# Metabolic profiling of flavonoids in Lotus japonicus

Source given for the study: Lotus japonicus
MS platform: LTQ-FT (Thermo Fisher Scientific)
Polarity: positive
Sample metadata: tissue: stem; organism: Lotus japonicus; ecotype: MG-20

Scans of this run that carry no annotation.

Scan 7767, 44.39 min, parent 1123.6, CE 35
[863.4, 2]
[994.5, 7]
[995.5, 5]
[1037.7, 4]
[1038.7, 2]
[1065.6, 100]
[1066.6, 64]
[1067.7, 16]
[1095.6, 4]
[1105.6, 21]
[1106.6, 15]
[1107.7, 5]

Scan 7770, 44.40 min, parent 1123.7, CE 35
[863.4, 3]
[994.6, 9]
[995.7, 5]
[1037.6, 3]
[1038.6, 3]
[1065.7, 100]
[1066.7, 66]
[1067.7, 20]
[1095.7, 5]
[1096.7, 2]
[1105.7, 23]
[1106.6, 18]
[1107.8, 6]

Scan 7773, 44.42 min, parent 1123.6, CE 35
[863.4, 2]
[994.5, 8]
[995.6, 4]
[1037.7, 3]
[1038.6, 3]
[1065.6, 100]
[1066.6, 62]
[1067.8, 18]
[1095.7, 3]
[1105.6, 23]
[1106.7, 16]
[1107.6, 4]

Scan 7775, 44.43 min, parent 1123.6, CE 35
[863.5, 3]
[994.6, 6]
[995.7, 5]
[1037.6, 4]
[1038.8, 3]
[1065.6, 100]
[1066.6, 61]
[1067.7, 14]
[1095.6, 3]
[1096.7, 2]
[1105.7, 24]
[1106.6, 16]
[1107.6, 5]

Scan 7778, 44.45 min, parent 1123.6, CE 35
[994.6, 8]
[995.7, 3]
[1037.6, 3]
[1038.6, 3]
[1065.6, 100]
[1066.6, 58]
[1067.6, 17]
[1095.7, 4]
[1096.7, 2]
[1105.7, 25]
[1106.7, 12]
[1107.7, 6]

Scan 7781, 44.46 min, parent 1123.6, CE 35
[863.5, 3]
[994.6, 7]
[995.6, 4]
[1037.7, 3]
[1038.6, 3]
[1065.6, 100]
[1066.7, 57]
[1067.6, 19]
[1095.6, 3]
[1105.7, 22]
[1106.6, 16]
[1107.7, 5]

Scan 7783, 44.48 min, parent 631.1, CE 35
[290.3, 5]
[299.2, 6]
[307.8, 4]
[309.0, 4]
[380.0, 3]
[381.1, 4]
[386.9, 18]
[396.1, 8]
[460.0, 3]
[462.1, 6]
[467.9, 15]
[468.9, 16]
[470.7, 3]
[477.0, 100]
[477.8, 4]
[550.0, 55]
[558.0, 70]
[579.2, 2]
[597.1, 4]
[615.1, 10]

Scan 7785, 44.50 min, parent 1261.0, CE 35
[407.4, 5]
[423.5, 3]
[435.2, 18]
[453.3, 17]
[471.2, 11]
[567.2, 4]
[579.3, 13]
[597.1, 44]
[610.8, 4]
[611.5, 7]
[614.6, 3]
[615.2, 40]
[629.0, 5]
[647.0, 3]
[755.2, 50]
[759.2, 3]
[761.2, 8]
[772.4, 3]
[773.0, 44]
[776.6, 5]
[777.4, 7]
[791.0, 60]
[923.0, 5]
[934.8, 3]
[936.8, 5]
[953.0, 83]
[1099.2, 15]
[1115.0, 100]

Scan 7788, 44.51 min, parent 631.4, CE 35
[290.2, 5]
[299.0, 4]
[305.1, 3]
[307.9, 2]
[309.2, 3]
[380.0, 6]
[381.3, 4]
[387.1, 19]
[388.8, 3]
[395.9, 6]
[396.6, 2]
[443.9, 4]
[459.0, 3]
[460.0, 3]
[461.9, 7]
[468.0, 26]
[469.1, 16]
[470.1, 2]
[477.1, 100]
[523.0, 3]
[541.0, 3]
[550.2, 73]
[558.1, 69]
[597.2, 4]
[615.1, 8]
[616.2, 2]

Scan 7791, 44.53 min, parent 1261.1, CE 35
[407.4, 2]
[423.4, 3]
[435.3, 14]
[453.3, 13]
[471.0, 6]
[565.3, 2]
[567.1, 2]
[579.1, 7]
[597.1, 40]
[611.4, 8]
[615.1, 41]
[629.2, 4]
[647.1, 2]
[755.2, 48]
[761.0, 6]
[772.3, 6]
[773.1, 27]
[777.1, 11]
[791.0, 60]
[923.0, 5]
[934.8, 3]
[936.9, 3]
[953.0, 94]
[1098.1, 3]
[1099.0, 13]
[1115.1, 100]

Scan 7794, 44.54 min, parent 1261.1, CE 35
[407.4, 3]
[423.4, 2]
[435.4, 16]
[452.7, 3]
[453.3, 18]
[471.1, 6]
[567.2, 4]
[579.1, 16]
[597.1, 44]
[611.4, 9]
[615.1, 41]
[629.1, 5]
[755.1, 46]
[761.1, 13]
[772.5, 7]
[773.1, 33]
[777.0, 12]
[791.0, 63]
[923.2, 4]
[934.9, 2]
[936.9, 4]
[953.0, 93]
[1098.3, 5]
[1099.1, 12]
[1115.1, 100]

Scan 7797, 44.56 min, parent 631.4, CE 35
[290.1, 8]
[290.9, 2]
[299.1, 11]
[307.8, 4]
[309.0, 5]
[371.2, 3]
[378.2, 4]
[380.0, 6]
[381.2, 5]
[387.0, 24]
[388.7, 5]
[396.0, 10]
[435.1, 3]
[458.8, 2]
[460.0, 4]
[462.1, 9]
[468.0, 32]
[469.0, 26]
[470.2, 2]
[477.0, 100]
[477.7, 17]
[523.0, 3]
[540.9, 6]
[550.0, 73]
[551.1, 4]
[558.0, 87]
[597.1, 4]
[615.1, 13]

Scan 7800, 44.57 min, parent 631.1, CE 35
[290.3, 7]
[299.1, 7]
[308.0, 5]
[309.0, 5]
[370.9, 3]
[378.4, 3]
[380.0, 4]
[381.0, 4]
[387.0, 20]
[388.9, 2]
[396.0, 8]
[460.0, 4]
[462.2, 11]
[467.9, 31]
[468.9, 22]
[477.0, 100]
[477.6, 12]
[522.8, 2]
[541.0, 2]
[549.4, 2]
[550.1, 59]
[558.0, 53]
[558.6, 2]
[579.2, 3]
[597.0, 5]
[615.0, 13]

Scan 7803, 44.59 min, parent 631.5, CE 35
[290.2, 5]
[299.1, 7]
[305.1, 2]
[307.9, 3]
[309.2, 4]
[371.0, 3]
[380.0, 5]
[381.2, 5]
[387.2, 17]
[389.0, 4]
[396.1, 9]
[460.2, 3]
[461.9, 7]
[468.0, 26]
[469.1, 19]
[477.1, 100]
[540.7, 3]
[550.0, 75]
[558.0, 58]
[558.7, 6]
[597.1, 4]
[615.1, 12]

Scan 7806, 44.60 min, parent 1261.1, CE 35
[407.2, 5]
[423.4, 3]
[435.3, 17]
[453.3, 26]
[471.2, 11]
[565.3, 2]
[567.1, 5]
[579.2, 8]
[593.3, 5]
[597.2, 47]
[611.3, 9]
[615.1, 42]
[629.0, 5]
[743.0, 2]
[755.2, 62]
[759.1, 3]
[761.1, 14]
[772.2, 4]
[773.1, 42]
[777.1, 13]
[791.0, 67]
[922.8, 4]
[934.8, 2]
[936.7, 4]
[953.0, 95]
[1081.0, 4]
[1099.1, 17]
[1115.0, 100]

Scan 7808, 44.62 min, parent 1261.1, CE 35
[395.3, 4]
[407.3, 4]
[435.3, 15]
[453.3, 21]
[471.2, 7]
[567.1, 6]
[579.2, 12]
[597.0, 41]
[611.2, 7]
[614.4, 4]
[615.2, 39]
[647.1, 4]
[755.2, 58]
[761.0, 10]
[772.4, 10]
[773.1, 42]
[777.1, 12]
[790.5, 11]
[791.2, 61]
[923.1, 7]
[935.0, 5]
[937.1, 10]
[952.5, 15]
[953.2, 91]
[1098.7, 11]
[1099.3, 5]
[1114.6, 14]
[1115.2, 100]

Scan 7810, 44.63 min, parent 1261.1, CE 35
[389.3, 2]
[395.3, 3]
[407.4, 4]
[423.5, 3]
[435.4, 19]
[453.3, 20]
[471.2, 7]
[565.3, 3]
[567.2, 3]
[579.2, 11]
[597.1, 42]
[611.2, 7]
[615.0, 48]
[629.2, 6]
[754.7, 6]
[755.3, 51]
[759.0, 4]
[760.9, 11]
[773.0, 45]
[776.9, 10]
[791.0, 58]
[922.9, 5]
[936.9, 7]
[952.4, 9]
[953.1, 80]
[1098.4, 6]
[1099.1, 13]
[1115.0, 100]

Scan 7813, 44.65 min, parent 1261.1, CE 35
[389.5, 2]
[395.3, 3]
[407.3, 5]
[423.3, 3]
[425.2, 2]
[435.3, 15]
[453.2, 22]
[471.3, 9]
[539.2, 2]
[567.2, 8]
[579.1, 11]
[597.2, 49]
[611.3, 17]
[615.1, 42]
[629.0, 3]
[755.2, 58]
[759.2, 2]
[760.4, 3]
[761.1, 13]
[772.9, 57]
[777.0, 15]
[791.0, 77]
[922.8, 6]
[937.3, 5]
[952.6, 23]
[953.2, 77]
[1098.9, 15]
[1115.1, 100]

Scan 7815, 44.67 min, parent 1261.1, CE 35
[407.3, 5]
[435.4, 20]
[453.2, 18]
[471.4, 3]
[567.2, 4]
[579.2, 20]
[597.2, 41]
[611.4, 8]
[615.1, 50]
[628.7, 3]
[724.9, 3]
[755.2, 64]
[759.0, 6]
[760.7, 5]
[761.3, 6]
[772.4, 10]
[773.2, 44]
[777.1, 14]
[790.5, 7]
[791.2, 58]
[922.9, 5]
[935.0, 5]
[937.0, 5]
[952.4, 7]
[953.1, 91]
[1080.8, 4]
[1099.0, 20]
[1115.0, 100]

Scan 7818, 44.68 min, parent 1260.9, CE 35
[389.4, 4]
[407.3, 10]
[435.3, 23]
[453.3, 21]
[471.0, 14]
[567.3, 5]
[578.9, 12]
[596.6, 5]
[597.2, 48]
[611.4, 10]
[615.0, 42]
[755.2, 43]
[760.3, 4]
[761.0, 14]
[773.1, 39]
[775.6, 4]
[776.7, 6]
[777.3, 8]
[790.2, 5]
[791.0, 61]
[919.0, 5]
[935.0, 4]
[937.0, 5]
[952.9, 99]
[1098.5, 9]
[1099.1, 16]
[1114.6, 20]
[1115.2, 100]

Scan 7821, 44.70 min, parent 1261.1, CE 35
[407.3, 4]
[423.1, 5]
[435.2, 13]
[453.3, 26]
[470.8, 6]
[567.1, 4]
[579.1, 16]
[583.2, 3]
[597.1, 46]
[611.4, 7]
[615.2, 53]
[629.4, 4]
[755.1, 69]
[759.2, 4]
[760.8, 15]
[773.0, 59]
[775.5, 4]
[777.0, 20]
[790.3, 6]
[791.0, 70]
[919.0, 4]
[923.1, 6]
[936.9, 9]
[952.4, 26]
[953.1, 95]
[1080.7, 3]
[1098.9, 24]
[1115.0, 100]

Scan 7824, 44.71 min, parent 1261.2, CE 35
[407.4, 7]
[423.4, 3]
[435.3, 16]
[453.4, 21]
[471.2, 9]
[565.4, 4]
[567.2, 2]
[579.1, 14]
[597.0, 53]
[611.4, 8]
[615.1, 49]
[629.1, 9]
[755.1, 66]
[760.9, 10]
[772.5, 9]
[773.2, 33]
[775.6, 3]
[777.0, 8]
[790.6, 14]
[791.2, 59]
[923.0, 3]
[935.0, 5]
[936.6, 6]
[937.4, 3]
[953.1, 100]
[1080.8, 3]
[1098.9, 15]
[1115.0, 86]

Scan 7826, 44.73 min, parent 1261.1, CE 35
[407.3, 4]
[435.4, 19]
[453.3, 31]
[471.1, 8]
[567.2, 4]
[579.1, 13]
[583.4, 3]
[597.2, 54]
[611.3, 14]
[615.0, 46]
[629.1, 5]
[646.8, 5]
[755.1, 67]
[759.2, 4]
[761.1, 12]
[772.3, 5]
[773.2, 41]
[775.4, 8]
[777.0, 14]
[790.5, 13]
[791.2, 56]
[923.0, 5]
[937.0, 9]
[952.9, 100]
[1098.8, 19]
[1114.4, 11]
[1115.1, 82]
[1115.8, 3]

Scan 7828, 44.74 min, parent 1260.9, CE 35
[407.4, 6]
[423.5, 4]
[435.4, 17]
[453.3, 27]
[470.7, 4]
[471.4, 11]
[565.3, 5]
[567.3, 8]
[579.2, 11]
[597.1, 45]
[611.2, 16]
[615.2, 46]
[628.8, 5]
[755.2, 63]
[760.6, 6]
[761.3, 4]
[772.7, 20]
[773.3, 31]
[775.6, 14]
[776.8, 25]
[791.0, 69]
[923.1, 7]
[935.0, 9]
[952.9, 85]
[1080.7, 8]
[1098.8, 29]
[1115.0, 100]
[1218.0, 4]

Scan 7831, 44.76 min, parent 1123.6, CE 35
[863.5, 3]
[994.6, 8]
[995.5, 3]
[1038.6, 2]
[1065.6, 100]
[1066.6, 59]
[1067.7, 19]
[1095.5, 3]
[1105.6, 27]
[1106.7, 15]
[1107.7, 4]

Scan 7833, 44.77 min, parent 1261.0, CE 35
[423.4, 6]
[435.3, 21]
[452.7, 6]
[453.4, 22]
[471.2, 9]
[579.1, 9]
[597.1, 54]
[611.2, 10]
[615.2, 54]
[629.0, 7]
[755.2, 72]
[761.2, 6]
[772.3, 10]
[773.0, 47]
[775.4, 14]
[776.6, 18]
[777.3, 7]
[790.3, 6]
[791.1, 92]
[936.9, 7]
[952.3, 15]
[953.1, 100]
[1080.9, 7]
[1098.4, 9]
[1099.1, 15]
[1114.4, 11]
[1115.0, 89]
[1239.5, 6]

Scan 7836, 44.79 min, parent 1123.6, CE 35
[863.6, 3]
[994.6, 9]
[995.6, 4]
[1037.6, 4]
[1065.6, 100]
[1066.6, 67]
[1067.6, 20]
[1095.6, 5]
[1096.6, 3]
[1105.6, 23]
[1106.6, 18]
[1107.6, 6]

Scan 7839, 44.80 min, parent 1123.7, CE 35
[994.6, 7]
[995.6, 4]
[1037.6, 3]
[1038.6, 3]
[1065.6, 100]
[1066.7, 56]
[1067.8, 19]
[1095.7, 4]
[1096.7, 2]
[1105.7, 23]
[1106.7, 17]
[1107.7, 4]

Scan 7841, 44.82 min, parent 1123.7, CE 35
[863.4, 2]
[994.6, 8]
[995.6, 4]
[1037.5, 3]
[1038.6, 2]
[1065.6, 100]
[1066.6, 63]
[1067.6, 20]
[1095.5, 4]
[1096.6, 2]
[1105.6, 25]
[1106.6, 15]
[1107.7, 7]

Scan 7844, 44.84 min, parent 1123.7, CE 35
[863.5, 3]
[994.5, 7]
[995.5, 5]
[1037.6, 4]
[1038.7, 3]
[1065.7, 100]
[1066.6, 64]
[1067.6, 21]
[1095.6, 3]
[1105.7, 25]
[1106.7, 16]
[1107.7, 4]

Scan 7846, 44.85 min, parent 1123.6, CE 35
[863.3, 2]
[898.5, 2]
[994.6, 8]
[995.6, 5]
[1037.6, 4]
[1038.5, 3]
[1065.6, 100]
[1066.6, 61]
[1067.7, 23]
[1095.5, 4]
[1096.6, 3]
[1105.7, 23]
[1106.7, 14]
[1107.7, 4]

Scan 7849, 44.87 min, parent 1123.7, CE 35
[863.5, 3]
[994.6, 8]
[995.6, 4]
[1037.7, 3]
[1038.6, 2]
[1065.6, 100]
[1066.6, 57]
[1067.6, 18]
[1095.7, 3]
[1096.7, 2]
[1105.6, 22]
[1106.6, 16]
[1107.7, 5]

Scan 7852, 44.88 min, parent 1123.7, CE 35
[898.6, 2]
[994.5, 8]
[995.6, 4]
[1037.6, 4]
[1065.6, 100]
[1066.6, 65]
[1067.6, 22]
[1095.6, 3]
[1096.6, 2]
[1105.6, 25]
[1106.6, 17]
[1107.8, 7]

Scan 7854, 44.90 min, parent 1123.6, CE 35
[863.5, 3]
[994.6, 7]
[995.6, 4]
[1037.6, 3]
[1038.6, 2]
[1065.6, 100]
[1066.7, 58]
[1067.7, 19]
[1095.6, 4]
[1096.6, 2]
[1105.6, 22]
[1106.7, 15]
[1107.7, 6]

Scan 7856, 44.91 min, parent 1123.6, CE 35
[863.4, 2]
[994.6, 7]
[995.6, 3]
[1037.6, 3]
[1038.7, 2]
[1065.6, 100]
[1066.7, 56]
[1067.6, 18]
[1095.7, 3]
[1096.7, 2]
[1105.7, 23]
[1106.7, 16]
[1107.6, 5]

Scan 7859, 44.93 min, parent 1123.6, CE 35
[863.3, 3]
[898.5, 2]
[994.6, 8]
[995.6, 5]
[1037.6, 4]
[1065.6, 100]
[1066.6, 58]
[1067.6, 16]
[1095.6, 3]
[1105.6, 23]
[1106.7, 14]
[1107.8, 4]

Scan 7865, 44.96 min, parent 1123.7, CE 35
[863.5, 3]
[864.5, 2]
[994.6, 7]
[995.5, 5]
[1037.6, 4]
[1038.6, 3]
[1065.6, 100]
[1066.6, 71]
[1067.7, 23]
[1095.6, 4]
[1096.6, 2]
[1105.6, 23]
[1106.6, 16]
[1107.6, 5]

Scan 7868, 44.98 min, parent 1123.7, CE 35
[863.5, 3]
[994.6, 7]
[995.6, 4]
[1037.6, 3]
[1038.6, 3]
[1065.6, 100]
[1066.6, 64]
[1067.6, 24]
[1095.6, 4]
[1096.6, 2]
[1105.6, 24]
[1106.7, 17]
[1107.7, 5]

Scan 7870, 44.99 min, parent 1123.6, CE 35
[863.4, 2]
[898.6, 2]
[994.6, 7]
[995.6, 5]
[1037.6, 3]
[1038.7, 3]
[1065.6, 100]
[1066.6, 62]
[1067.7, 17]
[1095.6, 4]
[1096.7, 2]
[1105.6, 24]
[1106.6, 15]
[1107.6, 4]

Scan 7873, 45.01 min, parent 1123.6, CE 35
[864.6, 2]
[994.6, 7]
[995.6, 4]
[1037.6, 2]
[1038.6, 3]
[1065.7, 100]
[1066.6, 57]
[1067.7, 19]
[1095.6, 4]
[1105.7, 24]
[1106.6, 15]
[1107.7, 5]

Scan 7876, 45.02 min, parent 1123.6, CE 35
[863.6, 3]
[898.6, 3]
[994.6, 8]
[995.7, 4]
[1037.6, 3]
[1065.7, 100]
[1066.6, 63]
[1067.6, 20]
[1095.7, 4]
[1096.6, 3]
[1105.7, 23]
[1106.7, 16]
[1107.8, 4]

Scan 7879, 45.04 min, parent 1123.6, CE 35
[898.6, 2]
[994.6, 7]
[995.6, 4]
[1037.6, 4]
[1038.7, 4]
[1065.6, 100]
[1066.6, 65]
[1067.7, 19]
[1095.6, 4]
[1105.6, 27]
[1106.6, 18]
[1107.8, 4]

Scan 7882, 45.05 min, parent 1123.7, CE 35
[863.4, 3]
[994.6, 7]
[995.6, 5]
[1037.6, 3]
[1038.7, 2]
[1065.6, 100]
[1066.6, 64]
[1067.7, 20]
[1095.7, 4]
[1096.6, 3]
[1105.6, 25]
[1106.7, 15]
[1107.7, 4]

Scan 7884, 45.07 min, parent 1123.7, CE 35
[863.4, 2]
[864.6, 2]
[994.6, 7]
[995.5, 4]
[1037.5, 2]
[1038.6, 3]
[1065.6, 100]
[1066.6, 59]
[1067.7, 18]
[1095.6, 4]
[1105.6, 23]
[1106.7, 13]
[1107.8, 5]

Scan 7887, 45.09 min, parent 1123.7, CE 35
[863.5, 3]
[864.4, 2]
[994.5, 7]
[995.6, 5]
[1037.6, 3]
[1038.6, 3]
[1065.6, 100]
[1066.6, 60]
[1067.7, 19]
[1095.6, 4]
[1105.6, 22]
[1106.7, 14]
[1107.7, 4]

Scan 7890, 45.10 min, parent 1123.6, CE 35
[863.4, 3]
[898.6, 2]
[994.6, 6]
[995.5, 4]
[1037.6, 3]
[1038.7, 3]
[1065.6, 100]
[1066.6, 60]
[1067.7, 19]
[1095.7, 3]
[1105.6, 20]
[1106.7, 16]
[1107.7, 4]

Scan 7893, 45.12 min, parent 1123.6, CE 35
[863.4, 4]
[898.6, 3]
[994.5, 6]
[995.7, 4]
[1037.6, 2]
[1038.7, 2]
[1065.6, 100]
[1066.6, 65]
[1067.7, 21]
[1095.6, 3]
[1096.7, 2]
[1105.6, 23]
[1106.6, 17]
[1107.7, 7]

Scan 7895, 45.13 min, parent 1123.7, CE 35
[863.5, 2]
[994.6, 7]
[995.6, 5]
[1037.6, 3]
[1038.6, 3]
[1065.6, 100]
[1066.6, 63]
[1067.7, 20]
[1095.6, 4]
[1096.6, 2]
[1105.6, 24]
[1106.6, 14]
[1107.7, 6]

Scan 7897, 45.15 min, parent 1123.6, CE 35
[863.5, 3]
[994.6, 7]
[995.7, 5]
[1037.7, 4]
[1038.6, 2]
[1065.6, 100]
[1066.6, 61]
[1067.7, 18]
[1095.7, 4]
[1096.7, 2]
[1105.6, 25]
[1106.6, 15]
[1107.8, 5]

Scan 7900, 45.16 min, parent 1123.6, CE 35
[994.6, 9]
[995.8, 4]
[1037.6, 3]
[1065.6, 100]
[1066.6, 61]
[1067.7, 18]
[1095.7, 4]
[1096.6, 2]
[1105.6, 23]
[1106.6, 15]
[1107.7, 4]

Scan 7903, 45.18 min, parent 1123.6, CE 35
[863.6, 3]
[994.6, 7]
[995.6, 4]
[1037.6, 4]
[1038.5, 3]
[1065.6, 100]
[1066.6, 62]
[1067.7, 20]
[1095.6, 4]
[1096.7, 2]
[1105.6, 23]
[1106.6, 17]
[1107.7, 5]
